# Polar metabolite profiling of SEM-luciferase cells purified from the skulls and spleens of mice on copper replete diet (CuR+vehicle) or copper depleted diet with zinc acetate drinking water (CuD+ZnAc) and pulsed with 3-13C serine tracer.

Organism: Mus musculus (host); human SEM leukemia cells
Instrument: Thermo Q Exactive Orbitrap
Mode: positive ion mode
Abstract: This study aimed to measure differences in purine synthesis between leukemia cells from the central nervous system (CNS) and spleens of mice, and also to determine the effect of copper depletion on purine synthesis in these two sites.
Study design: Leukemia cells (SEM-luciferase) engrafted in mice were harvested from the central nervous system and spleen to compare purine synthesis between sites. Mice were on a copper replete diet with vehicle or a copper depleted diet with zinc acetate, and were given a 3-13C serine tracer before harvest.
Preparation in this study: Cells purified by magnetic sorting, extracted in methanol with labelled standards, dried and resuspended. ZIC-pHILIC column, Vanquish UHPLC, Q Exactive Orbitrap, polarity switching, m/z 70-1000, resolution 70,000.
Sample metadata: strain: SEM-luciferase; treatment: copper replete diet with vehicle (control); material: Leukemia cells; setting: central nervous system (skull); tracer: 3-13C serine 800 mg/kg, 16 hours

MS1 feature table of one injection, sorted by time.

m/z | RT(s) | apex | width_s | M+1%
157.133 | 210 | 1.2e5 | 21 | -
214.142 | 210 | 1.1e5 | 11 | -
124.039 | 210 | 1.0e5 | 10 | -
136.039 | 211 | 3.1e5 | 140 | -
239.171 | 211 | 2.7e5 | 18 | -
369.332 | 211 | 2.1e5 | 28 | -
350.141 | 211 | 1.8e5 | 22 | -
132.065 | 211 | 1.6e5 | 39 | -
328.991 | 211 | 1.2e5 | 16 | -
200.183 | 211 | 1.1e5 | 20 | -
87.398 | 211 | 9.3e4 | 41 | -
87.398 | 211 | 8.9e4 | 8 | -
270.053 | 213 | 4.7e5 | 33 | -
295.142 | 213 | 1.6e5 | 63 | -
756.521 | 213 | 1.5e5 | 16 | -
414.207 | 213 | 1.4e5 | 8 | -
682.453 | 213 | 1.3e5 | 23 | -
228.155 | 213 | 1.1e5 | 14 | -
210.132 | 213 | 1.0e5 | 16 | -
150.112 | 214 | 8.9e5 | 25 | -
276.171 | 214 | 2.1e5 | 14 | -
290.259 | 214 | 1.6e5 | 13 | -
502.214 | 214 | 1.3e5 | 39 | -
86.060 | 214 | 1.2e5 | 21 | -
428.925 | 214 | 1.1e5 | 11 | -
679.397 | 214 | 1.0e5 | 15 | -
198.086 | 215 | 6.3e5 | 56 | -
174.075 | 215 | 1.9e5 | 32 | -
156.138 | 215 | 1.3e5 | 11 | -
90.055 | 215 | 1.3e5 | 37 | -
384.291 | 215 | 1.2e5 | 43 | -
380.318 | 215 | 1.2e5 | 37 | -
483.378 | 215 | 1.0e5 | 14 | -
162.075 | 217 | 4.9e5 | 20 | -
774.604 | 217 | 1.5e5 | 8 | -
377.306 | 217 | 1.3e5 | 20 | -
269.099 | 217 | 1.3e5 | 60 | -
247.160 | 217 | 1.2e5 | 17 | -
200.127 | 217 | 1.2e5 | 18 | -
313.225 | 217 | 1.0e5 | 13 | -
222.145 | 217 | 9.4e4 | 8 | -
255.037 | 218 | 8.0e5 | 6 | -
157.096 | 218 | 2.9e5 | 20 | -
366.354 | 218 | 1.5e5 | 24 | -
238.085 | 218 | 1.4e5 | 26 | -
445.309 | 218 | 1.4e5 | 47 | -
302.184 | 218 | 1.3e5 | 11 | -
752.374 | 218 | 1.3e5 | 14 | -
227.172 | 218 | 1.2e5 | 14 | -
299.246 | 218 | 1.1e5 | 14 | -
229.150 | 219 | 3.8e5 | 23 | -
356.262 | 219 | 1.4e5 | 16 | -
216.156 | 219 | 1.2e5 | 16 | -
378.150 | 219 | 1.2e5 | 21 | -
246.127 | 219 | 1.1e5 | 17 | -
244.148 | 220 | 1.5e5 | 18 | -
271.219 | 220 | 1.3e5 | 9 | -
227.099 | 220 | 1.0e5 | 10 | -
492.956 | 220 | 9.9e4 | 9 | -
340.332 | 221 | 2.5e5 | 64 | -
156.101 | 221 | 1.3e5 | 37 | -
281.165 | 221 | 1.2e5 | 7 | -
593.996 | 222 | 1.7e5 | 21 | -
150.127 | 222 | 1.5e5 | 76 | -
91.054 | 222 | 1.4e5 | 37 | -
173.132 | 222 | 1.3e5 | 36 | -
271.087 | 222 | 1.3e5 | 46 | -
431.010 | 222 | 9.9e4 | 17 | -
283.069 | 223 | 2.0e5 | 93 | -
337.315 | 223 | 1.9e5 | 61 | -
254.205 | 223 | 1.5e5 | 30 | -
742.503 | 223 | 1.3e5 | 17 | -
142.086 | 223 | 1.1e5 | 10 | -
128.107 | 223 | 1.0e5 | 9 | -
257.216 | 223 | 9.4e4 | 11 | -
118.065 | 225 | 8.9e5 | 33 | -
103.054 | 225 | 7.2e5 | 25 | -
190.085 | 225 | 3.8e5 | 24 | -
112.039 | 225 | 3.1e5 | 25 | -
131.049 | 225 | 2.3e5 | 29 | -
370.313 | 225 | 2.1e5 | 67 | -
168.092 | 225 | 2.1e5 | 18 | -
121.077 | 225 | 1.3e5 | 24 | -
368.406 | 225 | 1.2e5 | 14 | -
338.143 | 225 | 1.2e5 | 23 | -
212.210 | 225 | 9.5e4 | 8 | -
152.107 | 226 | 2.1e5 | 32 | -
168.090 | 226 | 1.8e5 | 24 | -
413.930 | 226 | 1.4e5 | 8 | -
98.096 | 226 | 1.1e5 | 6 | -
91.713 | 226 | 1.0e5 | 9 | -
484.224 | 226 | 9.9e4 | 15 | -
90.658 | 226 | 8.5e4 | 17 | -
158.117 | 227 | 3.4e5 | 22 | -
311.025 | 227 | 2.0e5 | 18 | -
347.092 | 227 | 1.5e5 | 23 | -
421.312 | 227 | 1.2e5 | 21 | -
445.151 | 227 | 1.2e5 | 13 | -
301.077 | 227 | 9.5e4 | 24 | -
330.249 | 227 | 9.0e4 | 7 | -
111.081 | 228 | 5.0e5 | 24 | -
291.050 | 228 | 4.1e5 | 20 | -
254.102 | 228 | 2.7e5 | 70 | -
813.652 | 228 | 1.7e5 | 14 | -
199.116 | 228 | 1.6e5 | 22 | -
174.127 | 228 | 1.4e5 | 53 | -
184.132 | 228 | 1.0e5 | 18 | -
87.399 | 228 | 9.9e4 | 47 | -
84.044 | 228 | 9.1e4 | 15 | -
334.099 | 229 | 4.3e5 | 22 | -
144.080 | 229 | 3.8e5 | 24 | -
310.298 | 229 | 3.2e5 | 57 | -
207.111 | 229 | 2.1e5 | 25 | -
562.024 | 229 | 1.6e5 | 24 | -
158.089 | 229 | 1.5e5 | 22 | -
77.038 | 229 | 1.2e5 | 10 | -
751.378 | 229 | 1.2e5 | 11 | -
124.039 | 229 | 1.1e5 | 26 | -
772.589 | 229 | 1.1e5 | 15 | -
328.991 | 229 | 9.3e4 | 24 | -
454.108 | 230 | 1.5e5 | 22 | -
744.555 | 230 | 1.2e5 | 22 | -
133.079 | 230 | 1.1e5 | 10 | -
769.559 | 230 | 8.5e4 | 13 | -
118.088 | 231 | 2.3e5 | 14 | -
420.295 | 231 | 1.4e5 | 69 | -
171.102 | 231 | 1.4e5 | 21 | -
122.071 | 231 | 1.4e5 | 17 | -
162.091 | 231 | 9.3e4 | 6 | -
344.190 | 231 | 8.3e4 | 8 | -
282.269 | 233 | 2.2e5 | 71 | -
107.049 | 233 | 1.5e5 | 24 | -
166.028 | 233 | 9.8e4 | 11 | -
166.091 | 234 | 2.1e5 | 20 | -
120.085 | 234 | 2.0e5 | 24 | -
556.407 | 234 | 1.3e5 | 14 | -
366.986 | 234 | 1.1e5 | 9 | -
255.037 | 235 | 8.0e5 | 18 | -
128.101 | 235 | 6.9e5 | 29 | -
262.157 | 235 | 3.1e5 | 24 | -
564.325 | 235 | 1.8e5 | 25 | -
140.081 | 235 | 1.5e5 | 16 | -
413.938 | 235 | 1.5e5 | 31 | -
369.332 | 235 | 1.4e5 | 13 | -
145.096 | 235 | 1.3e5 | 9 | -
682.453 | 235 | 1.2e5 | 18 | -
315.040 | 235 | 1.1e5 | 15 | -
217.137 | 235 | 1.1e5 | 11 | -
156.138 | 235 | 1.1e5 | 6 | -
213.158 | 235 | 8.3e4 | 14 | -
200.091 | 235 | 7.9e4 | 13 | -
377.306 | 236 | 1.1e5 | 22 | -
210.041 | 237 | 2.0e5 | 40 | -
747.576 | 237 | 1.2e5 | 7 | -
130.086 | 237 | 1.1e5 | 20 | -
123.116 | 237 | 8.0e4 | 6 | -
137.095 | 237 | 8.0e4 | 7 | -
157.060 | 238 | 1.7e5 | 24 | -
414.214 | 238 | 1.6e5 | 18 | -
814.940 | 238 | 1.5e5 | 15 | -
239.123 | 238 | 1.2e5 | 36 | -
813.652 | 238 | 1.1e5 | 14 | -
299.246 | 238 | 9.3e4 | 8 | -
240.155 | 238 | 8.6e4 | 9 | -
290.231 | 239 | 1.3e5 | 14 | -
210.183 | 239 | 1.2e5 | 24 | -
724.493 | 239 | 1.0e5 | 10 | -
124.086 | 241 | 5.2e5 | 22 | -
256.257 | 241 | 2.8e5 | 62 | -
810.025 | 241 | 1.6e5 | 34 | -
178.158 | 241 | 1.4e5 | 30 | -
354.988 | 241 | 1.4e5 | 20 | -
774.569 | 241 | 1.1e5 | 17 | -
437.349 | 242 | 8.3e4 | 11 | -
120.044 | 243 | 2.5e5 | 64 | -
126.054 | 243 | 1.2e5 | 25 | -
98.096 | 243 | 8.7e4 | 7 | -
219.054 | 244 | 1.9e5 | 115 | -
652.376 | 244 | 1.2e5 | 15 | -
321.301 | 244 | 1.0e5 | 13 | -
379.953 | 246 | 3.2e5 | 49 | -
251.179 | 246 | 1.2e5 | 15 | -
89.995 | 248 | 7.9e5 | 61 | -
201.086 | 248 | 6.3e5 | 23 | -
417.974 | 248 | 2.6e5 | 25 | -
90.106 | 248 | 2.0e5 | 61 | -
148.096 | 248 | 1.9e5 | 31 | -
414.206 | 248 | 1.8e5 | 7 | -
217.067 | 248 | 1.4e5 | 39 | -
90.217 | 248 | 1.4e5 | 53 | -
147.080 | 248 | 1.1e5 | 25 | -
415.950 | 248 | 9.6e4 | 7 | -
284.285 | 249 | 1.8e5 | 57 | -
183.076 | 249 | 1.6e5 | 28 | -
419.090 | 249 | 1.1e5 | 22 | -
133.079 | 249 | 9.2e4 | 5 | -
414.020 | 250 | 3.5e5 | 64 | -
380.945 | 250 | 2.1e5 | 59 | -
413.757 | 250 | 1.8e5 | 64 | -
796.510 | 250 | 1.3e5 | 52 | -
813.943 | 251 | 7.5e5 | 62 | 22
103.500 | 251 | 1.9e5 | 71 | -
244.148 | 251 | 1.5e5 | 40 | -
247.160 | 251 | 1.3e5 | 10 | -
356.263 | 251 | 1.1e5 | 23 | -
126.066 | 251 | 1.1e5 | 13 | -
190.107 | 251 | 9.7e4 | 15 | -
315.162 | 251 | 9.4e4 | 16 | -
90.055 | 252 | 1.1e5 | 11 | -
182.190 | 252 | 1.0e5 | 15 | -
184.132 | 252 | 7.7e4 | 11 | -
171.076 | 253 | 2.9e5 | 46 | -
142.062 | 253 | 1.9e5 | 17 | -
343.279 | 253 | 1.2e5 | 20 | -
223.093 | 253 | 1.0e5 | 21 | -
112.095 | 253 | 7.9e4 | 8 | -
158.080 | 254 | 9.1e4 | 14 | -
174.095 | 256 | 1.3e5 | 16 | -
173.132 | 256 | 1.1e5 | 14 | -
90.218 | 256 | 8.2e4 | 10 | -
136.111 | 257 | 1.6e5 | 72 | -
132.096 | 258 | 1.4e5 | 15 | -
135.080 | 258 | 8.6e4 | 11 | -
414.006 | 259 | 8.0e5 | 63 | -
90.108 | 259 | 3.1e5 | 61 | -
810.025 | 259 | 2.3e5 | 16 | -
228.228 | 259 | 1.7e5 | 120 | -
186.095 | 259 | 1.2e5 | 43 | -
766.502 | 259 | 1.1e5 | 9 | -
103.955 | 259 | 1.1e5 | 18 | -
212.210 | 259 | 1.1e5 | 8 | -
417.985 | 260 | 2.9e5 | 23 | -
395.973 | 260 | 1.6e5 | 39 | -
299.246 | 260 | 1.2e5 | 11 | -
184.096 | 260 | 8.3e4 | 9 | -
396.957 | 261 | 2.4e5 | 60 | -
366.354 | 261 | 1.3e5 | 33 | -
144.174 | 262 | 1.0e5 | 14 | -
180.145 | 262 | 9.0e4 | 11 | -
210.110 | 262 | 8.7e4 | 6 | -
144.065 | 264 | 3.4e5 | 32 | -
142.049 | 264 | 2.7e5 | 18 | -
182.080 | 264 | 1.6e5 | 22 | -
398.955 | 265 | 7.8e5 | 9 | -
204.113 | 265 | 2.8e5 | 18 | -
215.064 | 265 | 1.9e5 | 17 | -
214.069 | 265 | 1.7e5 | 76 | -
276.062 | 265 | 1.6e5 | 14 | -
438.034 | 266 | 2.4e5 | 9 | -
193.089 | 266 | 1.1e5 | 16 | -
271.030 | 267 | 5.3e5 | 10 | -
415.075 | 267 | 5.1e5 | 10 | -
122.071 | 267 | 4.1e5 | 16 | -
141.065 | 267 | 4.0e5 | 14 | -
201.051 | 267 | 3.0e5 | 11 | -
132.106 | 267 | 2.1e5 | 20 | -
709.458 | 267 | 1.8e5 | 17 | -
173.128 | 267 | 1.8e5 | 26 | -
191.142 | 267 | 1.6e5 | 65 | -
206.064 | 267 | 1.6e5 | 49 | -
109.101 | 267 | 1.5e5 | 11 | -
378.150 | 267 | 1.4e5 | 22 | -
115.086 | 267 | 1.4e5 | 41 | -
174.075 | 267 | 1.4e5 | 23 | -
240.191 | 267 | 1.3e5 | 14 | -
90.055 | 267 | 1.2e5 | 8 | -
133.098 | 267 | 1.1e5 | 16 | -
437.349 | 267 | 9.9e4 | 10 | -
283.029 | 268 | 6.4e5 | 14 | -
791.936 | 268 | 5.9e5 | 7 | -
112.086 | 268 | 5.3e5 | 20 | -
750.375 | 268 | 4.5e5 | 10 | -
528.040 | 268 | 4.4e5 | 28 | -
696.987 | 268 | 4.0e5 | 13 | 36
168.011 | 268 | 3.8e5 | 16 | -
543.998 | 268 | 3.7e5 | 20 | -
228.095 | 268 | 3.5e5 | 10 | -
364.971 | 268 | 3.4e5 | 20 | -
354.971 | 268 | 2.7e5 | 113 | -
85.028 | 268 | 2.6e5 | 30 | -
319.006 | 268 | 2.5e5 | 15 | -
869.915 | 268 | 2.3e5 | 16 | -
350.994 | 268 | 2.2e5 | 32 | -
126.066 | 268 | 2.2e5 | 7 | -
232.077 | 268 | 2.2e5 | 23 | -
402.074 | 268 | 2.1e5 | 21 | -
366.986 | 268 | 2.0e5 | 8 | -
138.121 | 268 | 1.9e5 | 40 | -
261.061 | 268 | 1.8e5 | 150 | -
362.141 | 268 | 1.7e5 | 18 | -
159.076 | 268 | 1.7e5 | 20 | -
190.107 | 268 | 1.5e5 | 20 | -
368.406 | 268 | 1.5e5 | 20 | -
350.141 | 268 | 1.5e5 | 21 | -
384.291 | 268 | 1.5e5 | 20 | -
780.558 | 268 | 1.5e5 | 52 | -
233.910 | 268 | 1.4e5 | 15 | -
156.101 | 268 | 1.3e5 | 15 | -
160.096 | 268 | 1.2e5 | 20 | -
144.101 | 269 | 5.1e5 | 31 | -
87.099 | 269 | 4.9e5 | 34 | -
209.090 | 269 | 3.2e5 | 16 | -
273.246 | 269 | 1.6e5 | 5 | -
238.085 | 269 | 1.6e5 | 48 | -
556.408 | 269 | 1.5e5 | 33 | -
752.374 | 269 | 1.5e5 | 78 | -
90.658 | 269 | 1.4e5 | 28 | -
445.151 | 269 | 1.4e5 | 33 | -
334.099 | 269 | 1.2e5 | 14 | -
76.075 | 270 | 4.7e5 | 18 | -
204.129 | 270 | 2.7e5 | 21 | -
136.086 | 270 | 2.1e5 | 13 | -
205.118 | 270 | 1.9e5 | 15 | -
127.086 | 270 | 1.7e5 | 15 | -
261.123 | 270 | 1.7e5 | 16 | -
147.076 | 270 | 1.4e5 | 25 | -
149.070 | 270 | 1.4e5 | 11 | -
199.143 | 270 | 1.3e5 | 39 | -
483.379 | 270 | 1.3e5 | 15 | -
336.296 | 270 | 1.1e5 | 10 | -
138.115 | 272 | 8.6e5 | 37 | -
90.547 | 272 | 4.5e5 | 36 | -
90.546 | 272 | 3.7e5 | 36 | -
841.920 | 272 | 3.3e5 | 16 | -
219.094 | 272 | 2.8e5 | 25 | -
621.406 | 272 | 2.4e5 | 71 | -
123.080 | 272 | 1.8e5 | 28 | -
571.993 | 272 | 1.8e5 | 52 | -
444.283 | 272 | 1.8e5 | 39 | -
459.044 | 272 | 1.8e5 | 18 | -
213.121 | 272 | 1.5e5 | 24 | -
496.909 | 272 | 1.5e5 | 38 | -
535.057 | 272 | 1.5e5 | 18 | -
492.956 | 272 | 1.5e5 | 29 | -
751.378 | 272 | 1.4e5 | 15 | -
420.933 | 273 | 8.7e5 | 26 | -
560.012 | 273 | 6.3e5 | 21 | -
194.084 | 273 | 6.2e5 | 17 | -
477.921 | 273 | 5.9e5 | 23 | 24
830.876 | 273 | 5.7e5 | 29 | 41
130.086 | 273 | 4.7e5 | 32 | -
140.081 | 273 | 3.6e5 | 6 | -
131.081 | 273 | 3.3e5 | 37 | -
150.057 | 273 | 3.0e5 | 11 | -
177.057 | 273 | 3.0e5 | 13 | -
137.082 | 273 | 3.0e5 | 16 | -
814.431 | 273 | 2.8e5 | 63 | -
129.065 | 273 | 2.1e5 | 37 | -
151.096 | 273 | 1.8e5 | 16 | -
156.149 | 273 | 1.6e5 | 16 | -
158.080 | 273 | 1.6e5 | 20 | -
142.122 | 273 | 1.5e5 | 68 | -
311.025 | 273 | 1.4e5 | 14 | -
813.653 | 273 | 1.4e5 | 17 | -
162.075 | 274 | 6.1e5 | 20 | -
248.143 | 274 | 3.7e5 | 21 | -
533.354 | 274 | 2.3e5 | 48 | -
304.288 | 274 | 1.3e5 | 18 | -
192.049 | 274 | 1.2e5 | 26 | -
285.196 | 274 | 1.2e5 | 9 | -
119.083 | 275 | 7.8e5 | 7 | -
155.081 | 275 | 1.9e5 | 86 | -
708.479 | 275 | 1.7e5 | 55 | -
468.875 | 275 | 1.7e5 | 14 | -
200.183 | 275 | 1.5e5 | 114 | -
90.659 | 275 | 1.4e5 | 28 | -
156.076 | 275 | 1.3e5 | 24 | -
91.713 | 275 | 1.3e5 | 21 | -
210.183 | 275 | 1.1e5 | 23 | -
436.906 | 276 | 2.9e5 | 38 | -
207.016 | 276 | 2.4e5 | 30 | -
246.063 | 276 | 2.2e5 | 26 | -
512.382 | 276 | 2.2e5 | 37 | -
187.180 | 276 | 1.8e5 | 24 | -
158.190 | 276 | 1.8e5 | 63 | -
846.411 | 276 | 1.7e5 | 10 | -
116.107 | 276 | 1.5e5 | 6 | -
527.401 | 276 | 1.2e5 | 13 | -
768.557 | 276 | 1.1e5 | 22 | -
846.876 | 277 | 4.0e5 | 25 | -
567.029 | 277 | 2.8e5 | 22 | -
192.137 | 277 | 2.4e5 | 53 | -
815.435 | 277 | 2.3e5 | 29 | -
106.086 | 277 | 1.8e5 | 18 | -
702.504 | 277 | 1.7e5 | 31 | -
285.048 | 277 | 1.7e5 | 28 | -
200.127 | 277 | 1.5e5 | 61 | -
124.039 | 277 | 1.5e5 | 44 | -
297.123 | 277 | 1.5e5 | 37 | -
332.317 | 277 | 1.4e5 | 24 | -
213.096 | 277 | 1.4e5 | 13 | -
238.195 | 277 | 1.4e5 | 14 | -
258.162 | 277 | 1.3e5 | 9 | -
118.077 | 279 | 5.5e5 | 7 | -
142.086 | 279 | 2.0e5 | 36 | -
155.106 | 279 | 1.8e5 | 13 | -
256.169 | 279 | 1.4e5 | 22 | -
337.315 | 279 | 1.3e5 | 13 | -
118.051 | 280 | 8.4e5 | 16 | -
466.878 | 280 | 7.3e5 | 29 | 23
